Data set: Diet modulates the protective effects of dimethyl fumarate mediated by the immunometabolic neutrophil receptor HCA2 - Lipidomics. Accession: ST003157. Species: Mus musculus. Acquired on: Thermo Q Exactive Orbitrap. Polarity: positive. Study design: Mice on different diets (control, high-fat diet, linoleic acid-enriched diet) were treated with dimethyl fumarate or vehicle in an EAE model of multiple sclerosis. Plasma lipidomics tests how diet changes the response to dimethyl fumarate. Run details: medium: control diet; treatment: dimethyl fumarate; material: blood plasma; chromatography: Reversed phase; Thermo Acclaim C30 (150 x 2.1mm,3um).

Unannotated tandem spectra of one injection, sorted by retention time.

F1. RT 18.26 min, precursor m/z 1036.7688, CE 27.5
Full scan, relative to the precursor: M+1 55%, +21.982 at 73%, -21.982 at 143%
ms2 = [(91.9489, 100), (91.9545, 83), (120.9668, 80), (127.1049, 47), (362.8845, 51), (402.2379, 67), (415.3252, 47), (459.3930, 45), (484.9747, 47), (508.8010, 57)]

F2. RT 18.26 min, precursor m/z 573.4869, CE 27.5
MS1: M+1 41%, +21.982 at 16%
ms2 = [(53.0524, 40), (91.9490, 100), (91.9543, 54), (95.0861, 63), (109.1016, 61), (117.9805, 48), (127.9222, 41), (416.1710, 57), (486.4402, 55)]

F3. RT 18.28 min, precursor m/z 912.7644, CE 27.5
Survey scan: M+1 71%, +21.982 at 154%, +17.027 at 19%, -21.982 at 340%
ms2 = [(80.0192, 20), (91.9512, 100), (95.0858, 23), (134.9462, 21), (536.6899, 24), (670.4396, 22)]

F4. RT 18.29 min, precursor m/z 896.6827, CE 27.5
ms2 = [(70.8885, 18), (91.9507, 100), (95.0858, 26), (149.0607, 22), (320.2309, 46), (614.4850, 60), (640.4980, 57), (744.6211, 25)]

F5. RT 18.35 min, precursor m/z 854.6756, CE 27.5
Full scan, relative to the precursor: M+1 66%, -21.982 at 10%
ms2 = [(60.0561, 100), (91.9497, 90), (139.0600, 21), (184.0735, 41), (267.2721, 24), (579.2912, 27)]

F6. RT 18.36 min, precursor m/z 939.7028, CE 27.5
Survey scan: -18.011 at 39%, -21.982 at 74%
ms2 = [(74.9671, 16), (91.9505, 100), (118.8872, 21), (317.2100, 84), (384.1015, 21), (398.4337, 26), (635.4650, 25), (659.4661, 28), (841.8581, 23), (939.7020, 78)]

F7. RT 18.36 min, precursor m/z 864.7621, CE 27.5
ms2 = [(60.0551, 28), (67.0548, 33), (69.0703, 40), (71.0859, 34), (81.0702, 100), (91.9483, 57), (91.9542, 72), (93.0701, 42), (95.0860, 68), (109.1017, 68), (121.1016, 35), (131.0856, 38), (133.8833, 37), (171.1190, 38), (179.1397, 29), (337.2731, 36), (357.6851, 34), (733.4036, 35), (734.7617, 35)]

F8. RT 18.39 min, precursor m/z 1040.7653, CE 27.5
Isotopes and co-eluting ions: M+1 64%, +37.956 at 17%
ms2 = [(91.0543, 35), (91.9535, 100), (145.0039, 35), (184.0743, 67), (308.2953, 74), (527.4657, 27)]

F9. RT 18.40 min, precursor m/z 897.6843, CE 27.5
ms2 = [(91.9522, 100), (100.9531, 20), (389.6661, 21), (615.4926, 40)]

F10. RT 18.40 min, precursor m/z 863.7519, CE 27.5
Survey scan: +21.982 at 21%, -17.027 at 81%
ms2 = [(63.0239, 22), (91.9494, 100), (337.7127, 30), (385.7201, 27), (416.2469, 29), (542.5266, 27), (576.5051, 34), (578.5223, 29), (691.7304, 25), (742.7031, 26)]

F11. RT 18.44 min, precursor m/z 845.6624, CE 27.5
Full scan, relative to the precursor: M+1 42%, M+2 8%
ms2 = [(91.9535, 100), (99.9462, 27), (184.0751, 66), (243.9149, 26), (262.7991, 27), (323.3429, 24), (521.8750, 31), (631.2711, 23), (654.9969, 26), (752.4355, 31), (777.8671, 27), (845.6724, 71)]

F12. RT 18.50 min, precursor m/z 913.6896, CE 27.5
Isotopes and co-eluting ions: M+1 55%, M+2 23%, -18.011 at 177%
ms2 = [(91.9486, 21), (91.9545, 17), (169.0665, 9), (289.1776, 100), (507.0918, 9), (592.9230, 10), (609.4478, 19), (876.3760, 11), (913.6929, 61)]

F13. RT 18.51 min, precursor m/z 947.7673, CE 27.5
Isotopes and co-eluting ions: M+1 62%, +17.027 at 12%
ms2 = [(67.9699, 9), (91.9483, 20), (91.9543, 24), (136.8983, 9), (409.0774, 9), (586.4795, 13), (637.4806, 13), (667.5206, 15), (921.1280, 11), (934.1787, 11), (947.7683, 100)]

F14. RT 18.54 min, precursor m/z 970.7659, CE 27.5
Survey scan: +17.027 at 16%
ms2 = [(73.0593, 33), (81.0703, 54), (84.0627, 34), (91.9488, 100), (91.9548, 68), (93.0708, 36), (95.0863, 42), (248.8214, 42), (273.9724, 44), (389.4139, 42), (458.7499, 39), (501.7073, 38), (530.3723, 52), (619.7451, 41), (637.0137, 38), (826.3062, 45)]

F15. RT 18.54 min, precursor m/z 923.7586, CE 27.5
ms2 = [(67.0546, 33), (81.0704, 51), (91.9525, 100), (95.0862, 43), (117.0704, 33), (121.0998, 29), (170.9834, 32), (184.0747, 72), (329.2299, 33), (337.2776, 33), (471.5455, 31), (620.4758, 51), (621.4787, 39), (642.4594, 66), (645.4752, 67), (731.5208, 34)]

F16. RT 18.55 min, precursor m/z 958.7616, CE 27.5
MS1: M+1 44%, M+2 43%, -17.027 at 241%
ms2 = [(91.9538, 100), (108.0074, 27), (189.9019, 32), (298.8906, 26), (308.0407, 28), (314.6646, 31), (351.8640, 32), (526.3741, 27), (535.9030, 34), (590.8644, 26), (652.2424, 27)]

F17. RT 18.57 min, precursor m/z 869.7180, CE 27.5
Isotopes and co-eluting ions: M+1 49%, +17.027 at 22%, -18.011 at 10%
ms2 = [(91.9476, 35), (91.9538, 67), (111.0766, 19), (124.9225, 18), (452.3388, 23), (550.1268, 30), (613.4781, 36), (869.7202, 100)]

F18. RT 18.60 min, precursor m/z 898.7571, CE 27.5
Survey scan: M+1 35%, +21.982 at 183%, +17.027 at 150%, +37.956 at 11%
ms2 = [(73.8906, 7), (91.9506, 23), (133.9490, 9), (184.0739, 89), (201.0757, 9), (287.8954, 9), (389.7683, 9), (393.4005, 9), (898.7591, 100)]

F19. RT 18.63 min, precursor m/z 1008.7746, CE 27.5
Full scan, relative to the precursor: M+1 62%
ms2 = [(91.9494, 100), (91.9554, 53), (221.0010, 27), (290.0757, 28), (369.7716, 29), (449.4297, 30), (453.0149, 29)]

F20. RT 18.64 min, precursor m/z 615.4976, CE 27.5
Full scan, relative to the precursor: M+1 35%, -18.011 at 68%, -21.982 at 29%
ms2 = [(91.9502, 100), (91.9553, 35), (95.0863, 41), (135.1171, 40), (228.2409, 39), (570.0175, 40)]

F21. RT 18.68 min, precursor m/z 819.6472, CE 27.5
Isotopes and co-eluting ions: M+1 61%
ms2 = [(91.9514, 100), (105.9561, 19), (184.0742, 21), (337.1539, 21), (819.6418, 65)]

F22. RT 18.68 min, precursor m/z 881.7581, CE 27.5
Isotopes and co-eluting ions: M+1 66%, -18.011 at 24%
ms2 = [(91.9489, 72), (91.9542, 69), (95.0860, 45), (132.1683, 32), (184.0743, 100), (597.4908, 63)]

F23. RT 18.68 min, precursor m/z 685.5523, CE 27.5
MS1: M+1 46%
ms2 = [(76.1116, 12), (91.9502, 50), (103.0776, 12), (111.9161, 13), (203.0299, 15), (317.2092, 100), (362.4266, 16), (406.2967, 16)]

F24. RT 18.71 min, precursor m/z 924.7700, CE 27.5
ms2 = [(91.9510, 36), (283.7924, 10), (321.2422, 12), (642.5159, 18), (884.2782, 10), (924.7708, 100)]

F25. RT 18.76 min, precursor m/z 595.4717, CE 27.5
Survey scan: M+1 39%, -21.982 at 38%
ms2 = [(67.0546, 48), (69.0703, 36), (79.0544, 34), (81.0697, 28), (91.9505, 100), (93.0703, 57), (95.0858, 37), (121.1015, 42), (133.1019, 36), (149.1334, 29), (199.2327, 26), (219.0287, 26), (561.1219, 26)]

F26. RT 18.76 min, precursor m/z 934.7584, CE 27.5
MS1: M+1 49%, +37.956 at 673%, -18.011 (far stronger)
ms2 = [(91.9524, 100), (230.0973, 25), (252.0817, 30), (267.0193, 27), (326.2863, 28)]

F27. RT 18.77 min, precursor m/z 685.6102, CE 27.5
ms2 = [(85.0257, 26), (91.9508, 100), (98.0966, 24), (149.0832, 32), (154.8039, 26), (275.9584, 29), (278.9025, 31), (287.2325, 28), (317.2104, 92), (320.7327, 26), (327.0794, 28), (685.6092, 49)]

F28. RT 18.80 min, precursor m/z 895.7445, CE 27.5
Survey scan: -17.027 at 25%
ms2 = [(67.0546, 19), (68.0579, 6), (69.0701, 10), (79.0545, 11), (81.0701, 20), (91.9482, 10), (91.9541, 21), (93.0704, 17), (95.0861, 23), (107.0863, 12), (109.1017, 14), (121.1016, 14), (123.1176, 13), (135.1182, 10), (149.1332, 10), (199.9053, 7), (250.9805, 6), (258.0479, 7), (285.0208, 8), (318.2093, 7), (420.0865, 7), (598.4896, 16), (599.4949, 21), (600.4964, 9), (613.4771, 11), (753.2421, 10), (779.5003, 8), (895.7387, 100)]

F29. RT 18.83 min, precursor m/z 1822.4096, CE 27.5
ms2 = [(127.3966, 6), (136.8439, 6), (142.3688, 8), (167.4631, 7), (186.0611, 8), (252.4310, 8), (373.8363, 11), (619.4706, 15), (643.4780, 15), (645.4849, 12), (897.7011, 60), (898.7189, 19), (947.7157, 100), (948.7261, 48), (1507.3652, 12), (1535.1652, 11), (1536.8937, 12)]

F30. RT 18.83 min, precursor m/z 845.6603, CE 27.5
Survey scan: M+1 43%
ms2 = [(58.9950, 16), (91.9490, 70), (91.9552, 42), (95.0861, 26), (163.1478, 21), (178.1971, 21), (184.0741, 26), (277.2173, 33), (589.4785, 25), (612.3340, 22), (638.6642, 26), (661.1580, 26), (845.6720, 100)]
